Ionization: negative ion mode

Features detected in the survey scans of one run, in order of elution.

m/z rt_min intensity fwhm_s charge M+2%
259.019 4.52 3.9e1 3 - -
1011.055 4.52 3.5e1 3 - -
875.185 4.52 3.4e1 3 - -
511.064 4.52 3.3e1 3 - -
529.980 4.52 3.3e1 3 - -
383.064 4.52 2.8e1 3 - -
578.982 4.52 2.8e1 3 - -
571.986 4.52 2.4e1 3 - -
493.062 4.52 2.4e1 3 - -
549.000 4.52 2.3e1 3 - -
526.054 4.52 1.5e1 4 - -
128.934 4.52 1.1e1 4 - -
705.930 4.52 8.1e0 5 - -
1009.069 4.52 4.6e1 2 - -
445.040 4.52 3.6e1 3 - -
152.896 4.52 2.8e1 5 - -
332.020 4.52 2.5e1 3 - -
777.272 4.52 2.0e1 4 - -
751.029 4.52 2.0e1 5 - -
497.054 4.52 1.8e1 2 - -
627.954 4.52 1.5e1 3 - -
514.197 4.53 1.6e1 3 - -
146.044 4.54 6.1e0 3 - -
183.020 4.55 2.0e1 8 - -
485.120 4.56 3.4e1 3 1 -
433.200 4.56 2.4e1 4 - -
697.199 4.58 2.3e1 4 - -
591.185 4.59 2.4e1 4 - -
685.104 4.59 1.4e1 4 - -
162.981 4.59 7.1e0 6 - -
730.018 4.61 1.2e1 4 - -
780.026 4.61 6.1e0 2 - -
630.066 4.62 4.4e1 3 - -
581.168 4.62 2.7e1 3 - -
764.017 4.62 8.1e0 4 - -
809.296 4.63 5.1e0 6 - -
720.084 4.63 1.6e1 3 - -
975.361 4.64 3.4e1 4 - -
164.066 4.65 1.1e1 3 - -
117.927 4.67 7.0e0 3 - -
134.987 4.68 8.5e0 6 - -
101.939 4.69 6.1e0 4 - -
399.183 4.71 1.9e1 4 - -
601.250 4.71 4.1e0 4 - -
535.187 4.72 1.7e1 5 - -
146.940 4.72 9.1e0 3 - -
478.066 4.73 1.5e1 4 - -
809.278 4.74 8.1e0 4 - -
771.267 4.74 7.1e0 4 - -
555.230 4.74 3.1e1 7 - -
269.114 4.74 1.5e1 4 - -
977.288 4.75 1.9e1 6 - -
102.947 4.76 1.6e1 9 - -
719.283 4.76 1.3e1 3 - -
586.208 4.76 9.1e0 7 - -
581.199 4.76 5.1e0 8 - -
207.018 4.77 3.6e1 4 - -
117.932 4.77 1.2e1 4 - -
101.945 4.77 7.1e0 6 - -
433.206 4.78 8.1e0 7 - -
632.080 4.79 3.5e1 2 - -
535.179 4.79 2.1e1 8 - -
551.221 4.79 1.5e1 4 - -
359.164 4.79 1.4e1 4 - -
371.117 4.79 3.1e1 4 - -
597.094 4.79 1.7e1 4 - -
354.118 4.79 1.7e1 4 - -
458.075 4.79 1.3e1 3 - -
820.323 4.79 1.1e1 3 - -
481.072 4.79 5.1e0 5 - -
193.051 4.80 4.5e1 2 - -
463.152 4.80 2.8e1 4 - -
183.019 4.80 1.9e1 10 - -
907.320 4.80 1.2e1 5 - -
562.075 4.81 3.1e1 5 - -
650.192 4.83 4.6e1 3 - -
584.143 4.83 2.1e1 4 - -
578.176 4.84 1.4e1 4 - -
602.118 4.84 1.4e1 4 - -
761.283 4.84 1.3e1 4 - -
967.326 4.85 1.6e1 4 - -
162.986 4.85 1.0e1 3 - -
965.345 4.87 3.2e1 4 - -
195.066 4.88 2.4e1 3 - -
481.994 4.88 2.0e1 6 - -
1043.204 4.90 3.7e1 3 - -
206.100 4.90 2.7e1 3 - -
1096.134 4.90 2.4e1 4 - -
115.920 4.90 1.8e1 4 - -
100.934 4.90 8.4e0 8 - -
203.074 4.90 3.4e1 5 - -
780.066 4.90 2.9e1 4 - -
151.039 4.90 2.6e1 4 - -
700.121 4.90 2.4e1 4 - -
1807.220 4.90 2.4e1 3 - -
693.134 4.90 2.0e1 3 - -
224.442 4.90 1.9e1 3 - -
323.048 4.90 1.9e1 2 - -
167.035 4.90 1.8e1 3 - -
121.030 4.90 1.8e1 7 - -
343.121 4.90 1.7e1 3 - -
152.048 4.90 1.6e1 5 - -
447.119 4.90 1.6e1 7 - -
194.058 4.90 1.5e1 4 - -
749.068 4.91 4.2e1 4 - -
433.110 4.91 3.4e1 5 - -
479.999 4.91 3.4e1 4 - -
739.082 4.91 3.2e1 3 - -
135.046 4.91 3.0e1 5 - -
1069.142 4.91 2.6e1 4 - -
805.033 4.91 2.0e1 5 - -
1804.221 4.91 2.0e1 4 - -
1129.098 4.91 1.9e1 4 - -
595.138 4.91 1.9e1 4 - -
479.121 4.91 1.8e1 5 - -
504.145 4.91 1.6e1 5 - -
1059.190 4.91 1.4e1 5 - -
1114.132 4.91 5.8e0 3 - -
226.073 4.92 2.6e1 6 - -
750.051 4.92 2.5e1 4 - -
428.967 4.92 1.4e1 4 - -
222.558 4.92 8.2e0 3 - -
1093.289 4.93 3.2e1 4 - -
1127.073 4.93 2.5e1 3 - -
754.223 4.93 1.7e1 4 - -
396.012 4.93 1.4e1 5 - -
770.043 4.94 2.5e1 5 - -
489.960 4.94 2.2e1 4 - -
832.006 4.94 1.7e1 6 - -
465.013 4.94 1.6e1 7 - -
1141.097 4.94 9.1e0 4 - -
457.998 4.95 1.8e1 4 - -
465.937 4.96 4.2e1 7 - -
666.149 4.96 2.0e1 6 - -
394.011 4.96 1.6e1 4 - -
467.945 4.96 1.5e1 4 - -
428.980 4.96 1.2e1 5 - -
1072.145 4.97 2.7e1 5 - -
768.034 4.97 2.7e1 2 - -
739.075 4.97 2.3e1 4 - -
764.051 4.97 2.0e1 6 - -
115.920 4.97 1.0e1 6 - -
1113.070 4.97 6.1e0 3 - -
1094.144 4.98 2.2e1 5 - -
1057.192 4.98 1.4e1 4 - -
695.148 4.99 4.6e1 5 - -
562.140 4.99 3.0e1 5 - -
1096.087 4.99 1.9e1 3 - -
1097.115 4.99 1.7e1 6 - -
804.014 4.99 1.4e1 4 - -
663.128 4.99 1.0e1 3 - -
395.006 5.00 4.0e1 3 - -
766.056 5.00 1.6e1 4 - -
665.137 5.01 4.3e1 4 - -
143.952 5.01 3.5e1 5 - -
464.937 5.01 1.3e1 3 - -
525.010 5.01 1.0e1 4 - -
710.119 5.01 7.1e0 4 - -
729.243 5.04 2.0e1 4 - -
518.137 5.04 1.8e1 6 - -
845.267 5.06 1.6e1 5 - -
206.977 5.06 1.0e1 6 - -
615.213 5.07 2.0e1 11 - -
635.191 5.07 2.0e1 4 - -
725.145 5.07 1.3e1 4 - -
931.259 5.07 9.1e0 5 - -
729.243 5.07 2.0e1 4 - -
662.107 5.07 9.4e0 5 - -
672.229 5.08 8.1e0 5 - -
505.142 5.09 2.1e1 5 - -
755.260 5.09 1.0e1 4 - -
699.119 5.10 1.0e1 6 - -
203.086 5.10 7.1e0 4 - -
419.144 5.10 5.1e0 4 - -
119.052 5.11 4.6e1 5 - -
162.985 5.11 1.2e1 5 - -
103.922 5.12 7.1e0 5 - -
811.300 5.12 1.3e1 5 - -
759.279 5.12 7.1e0 4 - -
591.178 5.13 2.0e1 5 - -
224.069 5.13 9.1e0 8 - -
416.208 5.14 2.1e1 3 - -
117.927 5.14 1.1e1 5 - -
585.216 5.14 5.1e0 4 - -
679.143 5.15 3.5e1 10 - -
351.160 5.15 1.4e1 4 - -
485.164 5.15 1.3e1 3 - -
146.938 5.15 8.2e0 7 - -
446.108 5.15 6.8e0 9 - -
271.151 5.16 1.6e1 5 - -
115.920 5.16 1.5e1 3 - -
315.143 5.16 1.3e1 4 - -
122.059 5.16 9.1e0 3 - -
189.024 5.16 9.1e0 6 - -
701.089 5.17 1.0e1 4 - -
657.143 5.17 6.1e0 4 - -
735.030 5.17 4.1e0 3 - -
764.280 5.20 7.1e0 3 - -
341.105 5.20 7.1e0 4 - -
533.164 5.21 2.8e1 4 - -
